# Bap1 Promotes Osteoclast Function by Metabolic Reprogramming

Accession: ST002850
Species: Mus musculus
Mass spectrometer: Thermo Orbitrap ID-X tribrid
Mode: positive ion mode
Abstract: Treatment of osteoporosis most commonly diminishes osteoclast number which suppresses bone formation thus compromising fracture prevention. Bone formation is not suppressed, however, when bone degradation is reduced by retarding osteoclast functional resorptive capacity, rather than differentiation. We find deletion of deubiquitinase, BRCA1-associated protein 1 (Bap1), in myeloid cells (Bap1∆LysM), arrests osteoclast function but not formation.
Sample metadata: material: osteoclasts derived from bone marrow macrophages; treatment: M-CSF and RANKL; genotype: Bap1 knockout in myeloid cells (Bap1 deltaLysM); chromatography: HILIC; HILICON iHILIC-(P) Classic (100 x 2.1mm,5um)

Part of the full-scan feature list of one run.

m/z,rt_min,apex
84.081,10.45,4.4e4
85.076,10.45,1.3e4
499.041,10.45,1.2e4
521.022,10.45,1.1e4
191.077,10.45,8.8e3
250.941,10.45,7.4e3
106.053,10.45,7.3e3
323.077,10.45,6.0e3
680.480,10.45,4.5e3
161.082,10.45,4.3e3
271.151,10.45,3.4e3
750.791,10.45,3.2e3
155.093,10.45,3.0e3
313.176,10.45,2.5e3
256.176,10.45,2.2e3
345.059,10.48,1.5e4
367.041,10.48,1.0e4
543.005,10.48,7.7e3
405.026,10.48,5.2e3
696.987,10.48,5.2e3
150.103,10.48,4.4e3
718.969,10.48,4.1e3
161.096,10.48,3.4e3
145.979,10.48,3.1e3
252.144,10.48,2.4e3
226.144,10.48,2.3e3
92.032,10.48,2.2e3
131.082,10.51,8.1e3
134.096,10.51,4.1e3
237.148,10.51,3.6e3
175.071,10.51,3.2e3
89.115,10.51,2.3e3
132.077,10.55,2.9e4
92.036,10.55,1.1e4
141.051,10.55,7.1e3
122.094,10.55,5.8e3
389.023,10.55,4.8e3
400.658,10.55,4.7e3
169.076,10.55,3.3e3
722.510,10.55,3.0e3
